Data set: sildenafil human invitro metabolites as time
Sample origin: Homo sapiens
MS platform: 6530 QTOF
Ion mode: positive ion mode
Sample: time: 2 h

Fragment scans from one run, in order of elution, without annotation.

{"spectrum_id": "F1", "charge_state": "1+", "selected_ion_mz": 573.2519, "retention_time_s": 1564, "msms": [[121.079, 1.3], [233.995, 1.4], [271.114, 4.8], [325.122, 1.2], [343.134, 33.1], [344.132, 6.0], [345.146, 1.4], [413.174, 2.5], [429.202, 1.0], [485.192, 2.8], [501.232, 13.4], [502.235, 5.9], [503.230, 1.5], [573.249, 100.0]]}

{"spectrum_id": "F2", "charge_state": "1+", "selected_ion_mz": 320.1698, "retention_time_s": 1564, "msms": [[100.045, 100.0], [101.049, 65.5], [105.070, 19.2], [109.064, 17.1], [109.973, 22.1], [113.904, 10.9], [126.054, 9.9], [146.927, 34.6], [153.050, 19.0], [153.901, 13.0], [169.087, 10.7], [175.073, 23.6], [188.860, 16.3], [202.905, 29.9]]}

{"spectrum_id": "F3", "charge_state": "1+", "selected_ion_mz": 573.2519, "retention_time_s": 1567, "msms": [[121.028, 1.0], [182.041, 1.0], [214.919, 1.6], [271.116, 6.1], [325.041, 0.9], [325.118, 1.2], [329.104, 1.0], [343.137, 30.5], [344.141, 4.4], [458.193, 0.9], [501.225, 17.1], [502.234, 4.6], [503.225, 3.0], [573.252, 100.0]]}

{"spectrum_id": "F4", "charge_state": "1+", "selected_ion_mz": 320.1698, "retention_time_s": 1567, "msms": [[100.046, 100.0], [101.051, 56.0], [108.958, 12.7], [125.068, 11.1], [143.088, 21.5], [150.070, 9.2], [172.084, 14.2], [178.047, 26.1], [178.895, 38.5], [191.076, 17.0], [192.884, 29.6], [202.895, 18.9], [215.014, 13.3], [220.918, 31.9]]}

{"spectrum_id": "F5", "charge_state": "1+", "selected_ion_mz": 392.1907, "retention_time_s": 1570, "msms": [[100.045, 100.0], [100.882, 22.6], [136.061, 58.8], [148.036, 31.1], [195.063, 39.9], [198.094, 40.6], [215.069, 32.2], [215.875, 35.2], [218.865, 34.0], [219.866, 27.9], [236.081, 24.2], [238.875, 37.8], [253.087, 29.5], [274.836, 20.1]]}

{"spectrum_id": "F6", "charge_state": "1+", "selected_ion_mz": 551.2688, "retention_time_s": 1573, "msms": [[100.048, 100.0], [136.061, 17.3], [149.086, 21.8], [239.098, 30.0], [240.040, 33.7], [271.138, 23.6], [280.899, 22.2], [283.898, 31.8], [292.060, 40.1], [328.798, 62.1], [352.088, 21.6], [411.741, 21.0], [423.155, 17.7], [491.170, 17.2]]}

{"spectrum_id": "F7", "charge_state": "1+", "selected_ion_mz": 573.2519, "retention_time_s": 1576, "msms": [[165.048, 2.0], [172.086, 1.2], [253.103, 1.2], [271.109, 7.5], [297.088, 1.3], [325.115, 1.9], [343.136, 34.2], [344.138, 9.4], [486.193, 3.3], [501.232, 18.9], [502.236, 3.5], [503.242, 2.1], [518.223, 1.9], [573.250, 100.0]]}

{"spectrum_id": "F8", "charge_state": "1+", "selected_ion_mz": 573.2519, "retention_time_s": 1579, "msms": [[100.050, 0.9], [239.085, 0.8], [253.109, 1.7], [271.117, 4.8], [343.137, 32.5], [343.355, 1.2], [344.134, 6.7], [413.176, 1.3], [443.159, 1.2], [487.198, 1.0], [501.233, 17.1], [502.234, 2.6], [529.215, 1.0], [573.250, 100.0]]}

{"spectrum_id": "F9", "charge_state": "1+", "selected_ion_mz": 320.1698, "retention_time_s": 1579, "msms": [[100.048, 100.0], [101.046, 26.6], [103.036, 13.8], [124.070, 21.2], [126.062, 22.1], [129.094, 13.2], [138.000, 34.9], [146.061, 24.5], [162.939, 23.4], [168.898, 29.3], [172.932, 17.9], [182.907, 35.6], [231.862, 42.4], [256.826, 13.2]]}

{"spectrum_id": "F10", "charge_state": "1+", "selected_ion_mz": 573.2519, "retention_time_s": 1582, "msms": [[147.115, 1.6], [200.105, 1.8], [253.106, 5.0], [271.114, 3.2], [272.111, 1.4], [343.136, 28.9], [344.139, 4.3], [429.200, 1.7], [487.204, 2.0], [501.233, 13.6], [502.224, 3.4], [502.291, 1.4], [539.143, 1.3], [573.253, 100.0]]}

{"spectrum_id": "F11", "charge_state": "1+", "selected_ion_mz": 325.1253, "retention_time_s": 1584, "msms": [[118.079, 15.4], [123.076, 52.8], [124.936, 25.1], [134.960, 29.1], [138.975, 100.0], [140.919, 20.8], [159.047, 24.7], [192.891, 64.2], [202.908, 54.3], [208.131, 23.7], [231.023, 28.6], [235.092, 24.6], [253.059, 15.9], [280.142, 29.7]]}

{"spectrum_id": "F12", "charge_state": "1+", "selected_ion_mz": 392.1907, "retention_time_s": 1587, "msms": [[100.048, 100.0], [120.033, 31.4], [126.890, 34.6], [146.857, 12.3], [150.052, 27.7], [172.893, 9.3], [190.190, 8.2], [205.011, 28.7], [220.916, 9.6], [224.874, 56.3], [224.935, 34.6], [225.016, 24.6], [225.042, 12.3], [286.799, 14.3]]}

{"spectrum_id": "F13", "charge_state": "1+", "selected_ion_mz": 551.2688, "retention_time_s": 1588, "msms": [[100.048, 100.0], [101.048, 23.2], [140.075, 22.4], [141.058, 12.0], [143.067, 17.7], [191.066, 39.7], [195.121, 23.0], [199.107, 21.6], [250.941, 25.2], [304.156, 27.1], [322.060, 17.5], [372.754, 32.3], [407.195, 15.2], [462.223, 15.6]]}

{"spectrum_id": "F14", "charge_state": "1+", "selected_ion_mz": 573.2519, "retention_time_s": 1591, "msms": [[101.042, 1.3], [169.125, 1.2], [253.104, 1.7], [271.116, 4.8], [325.113, 2.1], [327.124, 1.6], [343.138, 30.5], [344.138, 4.9], [345.135, 2.8], [357.053, 1.1], [429.207, 1.7], [501.228, 15.6], [502.231, 2.4], [573.251, 100.0]]}

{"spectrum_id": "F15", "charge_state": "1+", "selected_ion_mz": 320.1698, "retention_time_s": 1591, "msms": [[100.046, 100.0], [101.052, 24.1], [122.979, 31.8], [125.063, 31.8], [132.884, 27.7], [135.118, 11.1], [145.026, 7.8], [152.052, 11.7], [184.893, 34.4], [189.060, 24.4], [196.112, 8.5], [222.847, 12.6], [224.046, 14.4], [306.857, 6.6]]}

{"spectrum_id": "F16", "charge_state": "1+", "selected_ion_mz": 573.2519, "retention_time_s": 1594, "msms": [[217.111, 1.5], [253.102, 2.1], [271.112, 3.8], [289.130, 1.5], [325.132, 1.3], [330.106, 1.2], [343.135, 47.6], [344.139, 5.9], [353.024, 1.6], [501.228, 15.4], [502.230, 7.6], [502.380, 1.4], [503.241, 2.2], [573.249, 100.0]]}

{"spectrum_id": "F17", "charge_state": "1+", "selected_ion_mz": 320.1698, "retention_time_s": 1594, "msms": [[100.046, 48.2], [105.015, 24.7], [105.071, 12.9], [106.081, 10.7], [109.061, 19.2], [110.997, 35.8], [116.975, 28.8], [144.914, 20.8], [154.081, 18.9], [156.898, 21.1], [158.957, 12.3], [170.010, 29.6], [202.907, 100.0], [296.049, 5.8]]}

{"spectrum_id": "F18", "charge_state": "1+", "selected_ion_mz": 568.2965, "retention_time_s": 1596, "msms": [[100.047, 100.0], [101.049, 19.3], [143.069, 11.5], [238.931, 2.3], [239.048, 2.7]]}

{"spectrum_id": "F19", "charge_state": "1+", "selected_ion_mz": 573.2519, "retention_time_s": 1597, "msms": [[107.050, 1.9], [167.056, 1.9], [253.104, 2.1], [271.106, 3.5], [278.823, 1.5], [343.136, 29.9], [344.142, 5.3], [345.137, 3.3], [413.172, 3.8], [449.093, 1.2], [485.195, 1.7], [501.233, 16.6], [502.228, 6.7], [573.249, 100.0]]}

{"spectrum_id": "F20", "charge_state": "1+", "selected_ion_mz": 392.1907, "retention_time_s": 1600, "msms": [[100.047, 100.0], [112.989, 31.7], [125.066, 15.7], [150.908, 29.4], [152.898, 21.7], [156.891, 52.0], [157.890, 47.9], [163.073, 23.6], [211.084, 15.6], [214.854, 59.7], [220.862, 23.3], [291.850, 14.7], [292.846, 26.0], [300.125, 18.5]]}

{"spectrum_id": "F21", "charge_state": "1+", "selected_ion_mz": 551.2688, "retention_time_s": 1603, "msms": [[100.049, 100.0], [101.044, 25.7], [135.042, 37.0], [183.040, 14.5], [183.096, 21.9], [215.135, 60.8], [253.144, 32.6], [296.818, 27.0], [325.134, 23.1], [326.233, 10.4], [343.021, 17.1], [417.785, 9.6], [447.090, 17.8], [551.272, 10.7]]}

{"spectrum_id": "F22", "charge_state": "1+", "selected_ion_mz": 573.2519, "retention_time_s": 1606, "msms": [[200.989, 2.4], [214.145, 1.5], [254.102, 3.8], [271.108, 1.6], [272.110, 1.9], [278.827, 1.7], [325.124, 2.3], [343.138, 29.3], [344.139, 5.4], [345.135, 2.2], [501.230, 14.8], [502.234, 8.8], [503.236, 2.0], [573.250, 100.0]]}

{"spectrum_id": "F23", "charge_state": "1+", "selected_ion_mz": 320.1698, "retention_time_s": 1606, "msms": [[100.045, 100.0], [101.053, 19.8], [105.069, 18.0], [121.026, 16.4], [138.962, 16.6], [156.878, 10.7], [162.036, 7.6], [170.928, 6.3], [173.133, 7.7], [174.087, 19.8], [184.898, 13.5], [202.907, 19.0], [251.052, 9.0], [315.034, 7.2]]}

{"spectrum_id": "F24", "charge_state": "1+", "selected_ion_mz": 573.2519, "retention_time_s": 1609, "msms": [[253.102, 2.2], [271.115, 5.2], [325.127, 3.2], [343.136, 35.3], [344.140, 3.6], [429.208, 1.4], [457.216, 2.4], [485.203, 1.8], [486.183, 1.4], [499.729, 1.6], [501.227, 12.8], [502.235, 8.2], [503.229, 1.2], [573.250, 100.0]]}

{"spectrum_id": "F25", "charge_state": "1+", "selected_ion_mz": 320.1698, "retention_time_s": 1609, "msms": [[100.048, 100.0], [109.102, 16.3], [117.919, 11.8], [125.069, 20.8], [132.046, 20.3], [146.926, 19.7], [148.999, 14.0], [172.061, 19.6], [172.938, 18.1], [187.081, 11.0], [187.871, 22.6], [202.908, 42.8], [208.114, 14.7], [209.034, 8.7]]}

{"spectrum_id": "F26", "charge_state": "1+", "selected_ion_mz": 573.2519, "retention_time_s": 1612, "msms": [[173.074, 1.6], [209.070, 2.4], [228.096, 1.4], [271.114, 2.2], [289.116, 2.0], [291.129, 1.4], [325.116, 2.9], [343.136, 33.6], [344.141, 6.6], [345.134, 1.7], [485.211, 2.4], [501.228, 17.8], [502.231, 2.9], [573.249, 100.0]]}

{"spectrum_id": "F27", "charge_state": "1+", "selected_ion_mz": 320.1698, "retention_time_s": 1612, "msms": [[100.046, 100.0], [100.103, 7.0], [101.049, 10.3], [108.044, 3.2], [109.972, 7.7], [112.969, 3.0], [125.026, 9.2], [125.059, 18.4], [125.118, 6.9], [132.923, 7.9], [134.889, 5.3], [202.917, 6.8], [218.937, 13.3], [257.102, 3.0]]}

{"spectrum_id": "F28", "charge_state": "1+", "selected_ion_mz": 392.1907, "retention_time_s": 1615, "msms": [[100.048, 100.0], [101.048, 19.7], [111.028, 12.1], [136.062, 26.2], [205.907, 24.0], [214.847, 17.3], [228.885, 12.9], [229.074, 14.7], [232.863, 13.1], [234.072, 24.6], [253.974, 16.9], [264.851, 11.3], [295.844, 27.8], [343.043, 9.0]]}

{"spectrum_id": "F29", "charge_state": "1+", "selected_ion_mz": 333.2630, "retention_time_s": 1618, "msms": [[105.065, 42.0], [106.072, 36.7], [107.084, 100.0], [108.090, 43.2], [109.099, 71.0], [119.083, 85.1], [120.090, 61.9], [121.069, 39.7], [121.099, 77.8], [135.114, 25.6], [138.051, 36.5], [140.912, 39.4], [152.900, 29.8], [214.857, 27.6]]}

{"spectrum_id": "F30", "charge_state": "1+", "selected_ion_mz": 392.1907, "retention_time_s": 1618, "msms": [[100.045, 100.0], [101.049, 67.1], [109.065, 26.7], [110.974, 52.5], [163.068, 27.1], [167.084, 36.4], [174.041, 45.7], [176.880, 24.8], [193.844, 19.0], [218.865, 30.1], [230.084, 20.3], [256.824, 28.4], [259.091, 14.1], [335.109, 14.6]]}
